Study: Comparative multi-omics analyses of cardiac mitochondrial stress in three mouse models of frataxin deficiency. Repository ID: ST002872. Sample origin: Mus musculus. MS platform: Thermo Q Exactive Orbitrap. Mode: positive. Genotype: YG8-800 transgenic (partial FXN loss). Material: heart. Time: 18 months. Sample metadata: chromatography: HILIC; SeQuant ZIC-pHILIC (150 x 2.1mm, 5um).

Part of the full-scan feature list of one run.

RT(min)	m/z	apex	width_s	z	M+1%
2.60	123.055	4.0e5	24	-	-
2.60	477.190	3.8e5	14	1	30
2.60	222.109	3.7e5	15	-	-
2.60	124.075	3.1e5	4	-	-
2.60	157.083	2.9e5	8	-	-
2.60	426.269	9.6e4	10	-	-
2.60	441.213	8.7e4	13	1	25
2.60	219.084	6.2e4	6	-	-
2.60	453.343	6.2e4	14	-	-
2.60	177.046	6.0e4	12	-	-
2.60	184.133	4.0e4	18	-	-
2.60	205.041	3.4e4	18	-	-
2.60	134.071	3.2e4	10	-	-
2.60	216.159	2.6e4	19	-	-
2.62	300.056	1.3e5	8	-	-
2.62	185.165	9.4e4	394	-	-
2.62	83.062	4.5e4	22	-	-
2.62	130.122	3.7e4	15	-	-
2.62	164.052	3.6e4	17	-	-
2.62	214.180	2.5e4	21	-	-
2.62	224.103	2.5e4	15	-	-
2.64	221.101	3.1e5	21	-	-
2.64	252.066	7.9e4	8	-	-
2.64	274.048	4.9e4	8	-	-
2.64	685.202	4.2e4	77	-	-
2.64	456.279	3.3e4	9	-	-
2.64	313.185	3.2e4	9	-	-
2.64	160.096	2.6e4	9	-	-
2.66	233.078	1.0e5	9	-	-
2.66	133.086	7.6e4	8	-	-
2.66	177.112	7.0e4	8	-	-
2.66	253.175	4.9e4	5	-	-
2.66	342.212	2.6e4	13	-	-
2.68	128.107	1.3e5	41	-	-
2.68	183.113	5.8e4	10	-	-
2.68	145.097	2.9e4	10	-	-
2.68	143.118	2.8e4	106	-	-
2.70	125.107	1.6e5	13	-	-
2.70	330.211	6.8e4	8	-	-
2.70	332.170	6.7e4	10	-	-
2.70	382.242	6.1e4	12	-	-
2.70	221.131	5.8e4	17	-	-
2.70	292.263	4.0e4	21	-	-
2.70	360.222	3.5e4	13	-	-
2.70	258.242	3.4e4	9	-	-
2.72	401.129	4.1e5	9	1	21
2.72	172.096	1.1e5	9	-	-
2.72	340.259	1.1e5	13	1	24
2.72	221.128	7.8e4	24	-	-
2.72	316.248	7.2e4	14	-	-
2.72	209.138	5.5e4	9	-	-
2.72	83.063	4.1e4	20	-	-
2.72	130.050	2.9e4	10	-	-
2.72	161.071	2.7e4	6	-	-
2.72	291.020	2.5e4	5	-	-
2.75	226.084	1.5e5	6	-	-
2.75	383.026	1.3e5	5	-	-
2.75	218.982	1.3e5	8	-	-
2.75	147.066	1.1e5	8	-	-
2.75	129.102	9.0e4	18	-	-
2.75	418.117	7.4e4	8	-	-
2.75	254.078	5.7e4	6	-	-
2.75	254.114	5.4e4	9	-	-
2.75	231.119	4.7e4	6	-	-
2.75	284.089	4.2e4	5	-	-
2.75	182.092	3.8e4	10	-	-
2.75	204.105	3.7e4	6	-	-
2.75	212.068	3.7e4	5	-	-
2.75	204.069	3.6e4	8	-	-
2.75	200.145	3.3e4	9	-	-
2.75	241.058	3.1e4	6	-	-
2.75	199.036	3.0e4	6	-	-
2.77	137.071	1.1e5	12	-	-
2.77	384.274	6.6e4	12	-	-
2.77	378.071	6.1e4	10	-	-
2.77	139.086	5.9e4	26	-	-
2.77	281.089	5.1e4	6	-	-
2.77	129.066	5.1e4	241	-	-
2.77	147.091	3.4e4	23	-	-
2.77	140.010	3.1e4	6	-	-
2.77	412.253	2.9e4	10	-	-
2.77	167.154	2.8e4	8	-	-
2.79	189.073	3.1e5	6	-	-
2.79	314.232	2.4e5	13	1	20
2.79	110.060	7.8e4	12	-	-
2.79	359.134	4.4e4	10	-	-
2.79	244.263	4.1e4	22	-	-
2.81	227.175	1.7e5	9	1	12
2.81	173.128	9.8e4	8	-	-
2.81	249.108	9.2e4	8	-	-
2.81	134.081	9.1e4	6	-	-
2.81	228.138	8.1e4	10	-	-
2.81	159.076	6.8e4	8	-	-
2.81	379.084	5.3e4	12	-	-
2.81	338.216	5.2e4	6	-	-
2.81	227.127	3.7e4	5	-	-
2.81	343.172	3.6e4	6	-	-
2.81	168.102	3.0e4	16	-	-
2.81	344.169	3.0e4	9	-	-
2.83	279.170	1.4e5	8	1	18
2.83	271.089	1.3e5	6	-	-
2.83	316.196	6.9e4	8	-	-
2.83	238.109	6.3e4	6	-	-
2.83	168.113	5.6e4	12	-	-
2.83	415.155	4.6e4	8	-	-
2.83	286.185	3.7e4	5	-	-
2.83	183.149	3.1e4	14	-	-
2.85	111.091	2.0e5	8	-	-
2.85	312.216	1.6e5	9	1	22
2.85	143.081	1.0e5	9	-	-
2.85	142.086	8.6e4	10	-	-
2.85	269.159	5.4e4	8	-	-
2.85	246.206	5.2e4	10	-	-
2.85	386.135	5.0e4	10	-	-
2.85	348.274	4.3e4	5	-	-
2.85	291.141	3.7e4	5	-	-
2.85	169.097	3.1e4	40	-	-
2.87	330.263	4.2e5	7	1	15
2.87	245.185	3.7e5	5	1	14
2.87	89.059	1.8e5	5	-	-
2.87	133.086	1.4e5	5	-	-
2.87	358.258	1.2e5	7	-	-
2.87	318.190	1.2e5	8	-	-
2.87	189.052	1.1e5	7	-	-
2.87	284.056	1.0e5	7	-	-
2.87	262.074	1.0e5	7	-	-
2.87	112.075	9.3e4	8	-	-
2.87	169.133	8.6e4	8	-	-
2.87	345.238	7.2e4	12	-	-
2.87	174.112	5.5e4	5	-	-
2.87	445.290	4.4e4	7	-	-
2.87	217.107	4.1e4	60	-	-
2.87	310.200	4.0e4	5	-	-
2.87	218.138	2.9e4	10	-	-
2.87	520.275	2.7e4	7	-	-
2.87	197.128	2.5e4	9	-	-
2.87	132.065	2.5e4	37	-	-
2.90	266.172	4.6e5	5	-	-
2.90	190.143	2.1e5	7	-	-
2.90	131.118	1.1e5	9	-	-
2.90	264.231	9.2e4	13	1	22
2.90	120.055	8.9e4	34	-	-
2.90	534.311	8.5e4	5	-	-
2.90	403.170	7.5e4	5	-	-
2.90	198.185	7.4e4	7	-	-
2.90	298.185	6.8e4	10	-	-
2.90	302.243	6.0e4	5	-	-
2.90	449.313	5.7e4	7	-	-
2.90	252.158	5.6e4	8	-	-
2.90	578.337	4.8e4	5	-	-
2.90	141.066	3.9e4	109	-	-
2.90	300.201	3.8e4	8	-	-
2.90	219.174	3.7e4	39	-	-
2.90	137.107	3.6e4	12	-	-
2.90	533.325	3.3e4	7	-	-
2.90	231.124	3.0e4	11	-	-
2.90	202.144	2.7e4	22	-	-
2.90	342.238	2.7e4	5	-	-
2.90	276.144	2.5e4	5	-	-
2.92	332.242	3.8e5	7	-	-
2.92	155.118	3.3e5	8	1	9
2.92	274.164	3.1e5	5	-	-
2.92	286.201	2.9e5	7	1	15
2.92	127.086	1.7e5	9	-	-
2.92	239.138	9.7e4	11	-	-
2.92	265.154	8.9e4	5	-	-
2.92	307.120	8.7e4	7	-	-
2.92	490.285	7.8e4	8	-	-
2.92	330.227	6.8e4	8	-	-
2.92	248.163	5.9e4	8	-	-
2.92	206.139	5.8e4	8	-	-
2.92	187.107	4.5e4	12	-	-
2.92	263.142	4.3e4	4	-	-
2.92	322.220	4.1e4	5	-	-
2.92	321.136	4.0e4	5	-	-
2.92	225.133	3.7e4	7	-	-
2.92	213.113	3.3e4	21	-	-
2.92	261.120	2.8e4	12	-	-
2.92	238.143	2.8e4	5	-	-
2.92	309.117	2.7e4	7	-	-
2.92	214.145	2.5e4	60	-	-
2.94	101.071	2.4e5	50	-	-
2.94	253.100	2.2e5	9	1	15
2.94	230.175	7.7e4	9	-	-
2.94	212.164	5.0e4	9	-	-
2.94	157.097	2.8e4	76	-	-
2.96	231.017	1.2e5	15	-	-
2.96	252.999	5.3e4	17	-	-
2.96	158.190	5.0e4	29	-	-
2.96	250.216	4.5e4	39	-	-
2.96	144.927	4.3e4	16	-	-
2.96	286.164	3.6e4	12	-	-
2.96	168.946	2.6e4	16	-	-
2.98	128.953	3.4e5	15	-	-
3.03	231.170	8.0e4	19	-	-
3.03	89.071	3.7e4	158	-	-
3.07	446.259	4.9e4	18	1	22
3.10	202.170	2.6e4	12	-	-
3.14	345.103	3.5e4	29	-	-
3.16	199.990	4.0e4	14	-	-
